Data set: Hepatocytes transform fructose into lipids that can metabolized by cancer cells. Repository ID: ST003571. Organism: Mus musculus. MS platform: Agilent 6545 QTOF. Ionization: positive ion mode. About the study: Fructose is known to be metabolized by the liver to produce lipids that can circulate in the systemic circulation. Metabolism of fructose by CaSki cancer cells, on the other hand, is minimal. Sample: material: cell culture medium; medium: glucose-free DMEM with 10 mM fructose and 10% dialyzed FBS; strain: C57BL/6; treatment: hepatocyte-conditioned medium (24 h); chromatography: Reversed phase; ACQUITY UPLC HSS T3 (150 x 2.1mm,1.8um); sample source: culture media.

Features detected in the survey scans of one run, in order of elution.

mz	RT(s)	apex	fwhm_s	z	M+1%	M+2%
788.6	584	2.7e2	2	-	-	-
725.4	586	4.9e2	5	-	-	-
738.4	586	5.6e2	5	-	-	-
892.5	587	3.1e2	11	-	-	-
672.4	587	3.0e2	2	-	-	-
632.8	587	3.9e2	20	-	-	-
484.4	587	3.2e2	4	-	-	-
655.3	588	3.7e2	4	-	-	-
1166.7	588	3.0e2	13	-	-	-
616.5	588	4.1e2	16	-	-	-
704.5	588	3.8e2	4	-	-	-
528.4	588	3.5e2	7	-	-	-
703.5	591	4.6e2	17	-	-	-
716.4	592	3.1e2	3	-	-	-
726.8	592	2.9e2	3	-	-	-
456.8	593	3.4e2	5	-	-	-
408.3	594	3.8e2	4	-	-	-
265.3	594	2.9e2	3	-	-	-
638.0	595	3.3e2	13	-	-	-
672.4	596	2.5e2	6	-	-	-
214.9	596	3.5e2	11	-	-	-
726.8	598	3.0e2	2	-	-	-
660.0	598	3.3e2	21	-	-	-
704.5	599	3.4e2	5	-	-	-
703.5	600	3.0e2	3	-	-	-
257.3	601	3.1e2	8	-	-	-
590.4	601	3.1e2	4	-	-	-
610.8	602	3.9e2	33	-	-	-
716.4	602	3.7e2	25	-	-	-
748.8	603	4.8e2	4	-	-	-
936.6	603	2.9e2	4	-	-	-
858.7	605	5.0e2	10	-	-	-
638.0	605	3.7e2	3	-	-	-
588.8	605	3.0e2	4	-	-	-
924.8	607	3.3e2	14	-	-	-
682.8	607	2.9e2	6	-	-	-
704.5	607	2.7e2	4	-	-	-
726.8	608	3.6e2	9	-	-	-
892.5	608	3.1e2	6	-	-	-
638.0	608	3.1e2	2	-	-	-
228.2	609	4.9e2	12	-	-	-
458.4	609	3.8e2	4	-	-	-
672.4	610	2.8e2	6	-	-	-
682.0	610	3.0e2	9	-	-	-
412.9	611	5.1e2	141	-	-	-
302.2	611	5.3e2	5	-	-	-
610.8	611	4.7e2	8	-	-	-
214.9	611	3.9e2	13	-	-	-
265.3	612	5.7e2	8	-	-	-
456.8	612	4.7e2	17	-	-	-
769.5	612	3.6e2	5	-	-	-
725.5	612	3.6e2	3	-	-	-
278.2	612	4.0e2	4	-	-	-
279.2	612	2.9e2	3	-	-	-
236.9	613	4.7e2	13	-	-	-
616.0	613	3.9e2	16	-	-	-
565.5	613	3.7e2	3	-	-	-
564.6	613	3.1e2	3	-	-	-
257.3	614	4.8e2	9	-	-	-
281.3	614	3.7e2	5	-	-	-
523.3	614	3.1e2	4	-	-	-
1144.7	614	3.0e2	8	-	-	-
858.7	615	3.8e2	16	-	-	-
484.4	616	3.2e2	15	-	-	-
747.5	616	5.0e2	11	-	-	-
224.9	617	2.8e2	9	-	-	-
936.6	618	3.1e2	3	-	-	-
892.5	618	3.0e2	7	-	-	-
571.9	619	3.7e2	4	-	-	-
725.5	621	5.2e2	11	-	-	-
456.8	621	3.8e2	21	-	-	-
440.4	621	2.9e2	5	-	-	-
726.0	622	5.0e2	9	-	-	-
527.4	623	3.4e2	3	-	-	-
654.8	623	2.6e2	4	-	-	-
748.8	623	5.8e2	3	-	-	-
236.9	624	3.1e2	4	-	-	-
458.4	624	5.4e2	6	-	-	-
1012.7	625	3.5e2	39	-	-	-
571.9	625	3.0e2	5	-	-	-
214.9	626	3.9e2	3	-	-	-
704.0	628	4.9e2	9	-	-	-
224.9	628	3.6e2	4	-	-	-
682.6	629	4.7e2	9	-	-	-
748.8	630	5.5e2	5	-	-	-
632.8	631	2.9e2	14	-	-	-
591.6	632	4.2e2	5	-	-	-
619.6	632	3.4e2	3	-	-	-
236.9	634	3.3e2	6	-	-	-
748.8	635	5.1e2	5	-	-	-
682.8	635	3.5e2	8	-	-	-
880.7	636	2.5e2	4	-	-	-
593.9	637	4.1e2	14	-	-	-
760.5	637	4.0e2	74	-	-	-
725.5	637	3.9e2	22	-	-	-
1166.7	637	2.4e2	2	-	-	-
990.7	638	4.1e2	24	-	-	-
748.8	639	4.1e2	2	-	-	-
716.4	640	3.4e2	14	-	-	-
748.7	641	4.5e2	7	-	-	-
383.4	641	3.3e2	4	-	-	-
484.4	642	3.4e2	10	-	-	-
214.9	644	4.2e2	10	-	-	-
505.4	644	4.0e2	15	-	-	-
892.5	644	3.4e2	11	-	-	-
434.8	644	4.9e2	54	-	-	-
748.8	645	5.7e2	7	-	-	-
527.4	645	4.9e2	22	-	-	-
610.8	650	2.8e2	6	-	-	-
484.4	651	4.3e2	15	-	-	-
549.9	651	3.1e2	4	-	-	-
892.5	651	2.8e2	6	-	-	-
224.9	652	2.8e2	2	-	-	-
236.9	652	3.3e2	5	-	-	-
682.7	653	4.0e2	4	-	-	-
682.0	654	3.7e2	6	-	-	-
610.8	655	3.2e2	3	-	-	-
716.4	655	2.8e2	10	-	-	-
704.0	655	2.9e2	3	-	-	-
992.7	655	2.4e2	3	-	-	-
660.8	657	5.5e2	65	-	-	-
748.8	657	4.9e2	4	-	-	-
505.4	657	3.8e2	5	-	-	-
224.9	657	2.9e2	4	-	-	-
880.7	657	2.3e2	4	-	-	-
836.8	658	5.0e2	137	-	-	-
892.5	658	3.3e2	5	-	-	-
616.5	659	4.4e2	33	-	-	-
990.7	659	3.4e2	7	-	-	-
858.7	659	3.1e2	10	-	-	-
1012.7	659	3.2e2	15	-	-	-
214.9	660	3.8e2	9	-	-	-
473.4	660	2.7e2	5	-	-	-
748.8	661	3.6e2	2	-	-	-
610.8	662	3.1e2	5	-	-	-
616.0	663	4.5e2	32	-	-	-
434.8	663	3.8e2	15	-	-	-
276.3	663	3.8e2	5	-	-	-
748.8	663	3.4e2	2	-	-	-
505.4	664	3.8e2	4	-	-	-
374.3	664	3.1e2	4	-	-	-
319.3	665	3.8e2	5	-	-	-
549.9	665	5.8e2	14	-	-	-
748.8	665	4.2e2	5	-	-	-
936.6	666	2.7e2	6	-	-	-
860.7	667	3.0e2	8	-	-	-
654.8	667	3.3e2	9	-	-	-
858.7	668	3.3e2	5	-	-	-
904.7	668	2.5e2	5	-	-	-
214.9	669	4.5e2	6	-	-	-
682.0	669	2.9e2	3	-	-	-
473.4	670	4.1e2	3	-	-	-
880.7	670	3.1e2	5	-	-	-
704.5	670	4.7e2	64	-	-	-
630.2	670	4.1e2	4	-	-	-
792.8	671	5.7e2	6	-	-	-
571.9	671	4.6e2	19	-	-	-
527.9	672	5.5e2	8	-	-	-
892.5	675	3.1e2	2	-	-	-
748.7	676	3.1e2	8	-	-	-
505.9	676	4.2e2	7	-	-	-
236.9	676	4.1e2	16	-	-	-
224.9	677	4.2e2	26	-	-	-
992.7	677	4.6e2	9	-	-	-
990.7	677	3.2e2	18	-	-	-
593.9	678	3.8e2	26	-	-	-
716.4	678	3.1e2	18	-	-	-
946.8	678	2.9e2	11	-	-	-
880.7	679	3.9e2	8	-	-	-
682.0	679	3.2e2	3	-	-	-
748.8	681	3.7e2	7	-	-	-
816.6	682	3.3e2	7	-	-	-
286.9	683	3.6e2	7	-	-	-
340.4	684	5.2e2	9	-	-	-
484.4	684	4.0e2	18	-	-	-
716.4	685	3.0e2	7	-	-	-
483.4	685	5.2e2	10	-	-	-
948.7	686	5.5e2	11	-	-	-
632.8	686	4.2e2	7	-	-	-
880.7	686	2.6e2	5	-	-	-
858.7	687	4.4e2	29	-	-	-
635.5	687	3.1e2	3	-	-	-
968.8	687	3.1e2	3	-	-	-
1012.7	687	2.9e2	7	-	-	-
549.9	688	3.9e2	8	-	-	-
440.4	688	3.3e2	2	-	-	-
214.9	689	4.0e2	4	-	-	-
905.7	692	2.9e2	2	-	-	-
440.4	693	3.6e2	5	-	-	-
772.6	693	3.0e2	13	-	-	-
660.0	693	3.9e2	4	-	-	-
484.4	693	2.7e2	4	-	-	-
527.9	694	5.2e2	12	-	-	-
892.5	694	2.9e2	2	-	-	-
990.7	694	3.3e2	15	-	-	-
610.8	694	2.8e2	11	-	-	-
236.9	695	3.9e2	6	-	-	-
492.4	696	5.0e2	5	-	-	-
748.8	697	3.5e2	7	-	-	-
716.4	698	4.1e2	22	-	-	-
704.5	698	3.0e2	3	-	-	-
861.7	699	3.7e2	6	-	-	-
728.6	699	3.3e2	7	-	-	-
892.5	699	3.2e2	8	-	-	-
616.0	699	2.8e2	6	-	-	-
338.3	699	2.7e2	4	-	-	-
672.4	700	3.1e2	4	-	-	-
214.9	701	3.1e2	3	-	-	-
324.3	702	3.8e2	4	-	-	-
412.9	703	3.9e2	19	-	-	-
848.5	703	3.5e2	12	-	-	-
792.8	704	5.3e2	8	-	-	-
484.4	706	3.7e2	22	-	-	-
660.5	706	4.1e2	37	-	-	-
224.9	708	4.3e2	15	-	-	-
858.7	708	3.5e2	6	-	-	-
968.8	708	3.2e2	26	-	-	-
440.4	708	3.0e2	5	-	-	-
704.5	709	3.5e2	6	-	-	-
990.7	709	3.1e2	8	-	-	-
748.8	709	2.8e2	2	-	-	-
817.6	710	3.9e2	4	-	-	-
315.2	710	3.7e2	3	-	-	-
412.9	710	3.3e2	12	-	-	-
236.9	710	2.8e2	7	-	-	-
336.3	711	5.4e2	14	-	-	-
904.7	712	3.3e2	6	-	-	-
632.8	714	3.6e2	5	-	-	-
748.8	714	3.3e2	6	-	-	-
728.6	714	2.9e2	11	-	-	-
637.5	715	2.9e2	3	-	-	-
224.9	716	3.7e2	7	-	-	-
286.9	718	2.8e2	3	-	-	-
904.7	718	3.6e2	5	-	-	-
1012.7	718	2.7e2	4	-	-	-
684.6	719	3.1e2	4	-	-	-
848.5	720	4.5e2	42	-	-	-
549.4	720	2.6e2	4	-	-	-
456.8	720	4.3e2	85	-	-	-
214.9	720	3.1e2	7	-	-	-
723.6	721	3.8e2	2	-	-	-
478.4	721	3.3e2	10	-	-	-
716.4	721	3.0e2	5	-	-	-
571.4	722	3.7e2	13	-	-	-
880.7	723	2.7e2	4	-	-	-
860.7	725	2.4e2	3	-	-	-
339.3	726	3.8e2	9	-	-	-
990.7	726	2.8e2	5	-	-	-
892.5	726	2.5e2	4	-	-	-
728.6	727	5.3e2	12	-	-	-
224.9	727	3.5e2	6	-	-	-
286.9	728	3.7e2	12	-	-	-
549.4	728	2.9e2	3	-	-	-
684.6	728	2.9e2	5	-	-	-
458.4	729	5.0e2	6	-	-	-
434.8	729	3.5e2	13	-	-	-
654.8	730	3.2e2	4	-	-	-
804.5	733	4.3e2	30	-	-	-
748.8	733	2.8e2	4	-	-	-
571.4	733	3.4e2	7	-	-	-
550.9	734	3.0e2	5	-	-	-
224.9	734	4.3e2	7	-	-	-
880.7	734	3.8e2	6	-	-	-
858.7	734	3.7e2	14	-	-	-
632.8	734	3.1e2	4	-	-	-
860.7	734	3.0e2	2	-	-	-
684.6	735	5.1e2	8	-	-	-
716.4	735	3.1e2	8	-	-	-
434.8	739	3.5e2	10	-	-	-
880.7	739	2.4e2	4	-	-	-
1263.6	741	5.8e2	4	1	76	-
528.4	741	4.5e2	45	-	-	-
892.5	741	2.7e2	3	-	-	-
836.8	742	3.6e2	12	-	-	-
624.3	742	3.0e2	2	-	-	-
550.9	743	2.7e2	2	-	-	-
772.6	743	3.5e2	9	-	-	-
880.7	744	3.2e2	3	-	-	-
816.6	744	3.2e2	3	-	-	-
214.9	744	3.0e2	4	-	-	-
632.8	744	2.6e2	4	-	-	-
290.3	744	3.6e2	6	-	-	-
224.9	745	3.6e2	9	-	-	-
792.8	745	4.8e2	17	-	-	-
820.5	745	2.7e2	6	-	-	-
640.5	746	5.6e2	9	-	-	-
412.9	747	4.2e2	3	-	-	-
484.4	747	4.2e2	10	-	-	-
716.4	747	3.1e2	2	-	-	-
892.5	753	3.3e2	3	-	-	-
434.8	754	3.1e2	5	-	-	-
596.5	755	3.8e2	11	-	-	-
792.8	756	4.2e2	8	-	-	-
848.5	757	3.1e2	6	-	-	-
642.4	758	3.8e2	5	-	-	-
712.5	758	4.8e2	5	-	-	-
412.9	759	4.7e2	7	-	-	-
421.3	759	3.2e2	4	-	-	-
430.4	759	4.0e2	5	-	-	-
615.5	760	4.1e2	3	-	-	-
892.5	760	3.4e2	5	-	-	-
968.8	760	2.8e2	5	-	-	-
792.8	760	5.3e2	12	-	-	-
304.3	760	4.1e2	6	-	-	-
329.2	760	4.1e2	6	-	-	-
684.6	760	3.6e2	15	-	-	-
286.9	760	3.5e2	10	-	-	-
610.8	760	2.9e2	3	-	-	-
434.8	761	4.1e2	8	-	-	-
214.9	761	4.0e2	17	-	-	-
276.3	761	4.0e2	4	-	-	-
748.6	761	3.3e2	6	-	-	-
990.7	761	2.8e2	5	-	-	-
356.4	761	3.4e2	4	-	-	-
307.3	761	3.4e2	3	-	-	-
265.3	761	3.2e2	4	-	-	-
456.8	762	4.3e2	24	-	-	-
716.4	762	4.0e2	14	-	-	-
836.8	762	3.8e2	18	-	-	-
550.9	762	3.4e2	8	-	-	-
744.5	762	3.4e2	4	-	-	-
236.9	762	5.9e2	13	-	-	-
1094.7	762	4.9e2	11	-	-	-
632.8	762	3.7e2	5	-	-	-
640.5	762	3.0e2	7	-	-	-
649.7	764	5.7e2	3	-	-	-
412.9	764	4.0e2	4	-	-	-
936.6	764	3.0e2	7	-	-	-
484.4	764	4.0e2	23	-	-	-
593.6	765	4.8e2	9	-	-	-
880.7	765	2.9e2	7	-	-	-
617.6	765	3.6e2	7	-	-	-
377.3	766	5.2e2	8	-	-	-
195.2	767	3.0e2	2	-	-	-
770.8	768	4.0e2	14	-	-	-
704.5	768	3.9e2	12	-	-	-
163.0	768	3.9e2	7	-	-	-
552.5	768	3.4e2	4	-	-	-
265.3	768	3.4e2	3	-	-	-
167.1	769	4.3e2	4	-	-	-
177.2	769	4.0e2	5	-	-	-
315.2	769	2.4e2	6	-	-	-
153.1	770	4.0e2	4	-	-	-
163.1	770	4.6e2	3	-	-	-
514.3	770	4.3e2	6	-	-	-
616.5	771	5.0e2	135	-	-	-
632.8	771	2.9e2	8	-	-	-
412.9	771	4.9e2	2	-	-	-
792.8	772	3.6e2	11	-	-	-
716.4	773	3.0e2	7	-	-	-
550.9	775	2.8e2	4	-	-	-
572.4	775	3.9e2	9	-	-	-
858.7	775	3.4e2	8	-	-	-
214.9	776	3.6e2	2	-	-	-
596.5	776	2.4e2	6	-	-	-
290.3	777	4.7e2	13	-	-	-
412.9	777	2.6e2	4	-	-	-
632.8	779	2.5e2	5	-	-	-
236.9	779	4.0e2	12	-	-	-
528.4	780	4.2e2	10	-	-	-
892.5	781	3.9e2	4	-	-	-
572.4	781	3.2e2	5	-	-	-
660.8	782	5.8e2	89	-	-	-
814.8	782	2.7e2	4	-	-	-
729.2	783	3.6e2	4	-	-	-
704.2	784	4.4e2	5	-	-	-
456.8	785	3.5e2	24	-	-	-
434.8	785	4.4e2	26	-	-	-
770.8	786	3.1e2	6	-	-	-
796.6	786	3.2e2	16	-	-	-
792.8	788	3.9e2	19	-	-	-
892.5	788	3.3e2	6	-	-	-
170.2	790	4.5e2	4	-	-	-
198.2	791	4.2e2	8	-	-	-
254.2	791	3.9e2	5	-	-	-
303.3	791	3.7e2	6	-	-	-
212.2	791	4.2e2	5	-	-	-
716.4	791	3.9e2	5	-	-	-
484.8	791	2.9e2	3	-	-	-
226.2	792	4.9e2	6	-	-	-
268.3	792	3.3e2	4	-	-	-
184.2	793	4.6e2	6	-	-	-
214.9	793	4.5e2	4	-	-	-
836.8	793	3.4e2	9	-	-	-
704.5	793	2.8e2	3	-	-	-
814.8	796	3.5e2	17	-	-	-
726.5	797	5.5e2	5	-	-	-
625.4	797	5.1e2	5	-	-	-
669.4	797	4.6e2	4	-	-	-
752.6	797	4.3e2	28	-	-	-
352.9	799	3.7e2	33	-	-	-
704.5	800	2.9e2	4	-	-	-
654.8	801	2.5e2	4	-	-	-
836.8	802	3.0e2	5	-	-	-
456.8	804	3.5e2	15	-	-	-
374.9	804	2.7e2	3	-	-	-
440.4	804	3.8e2	13	-	-	-
236.9	806	3.9e2	16	-	-	-
572.4	809	4.8e2	32	-	-	-
520.4	809	3.4e2	15	-	-	-
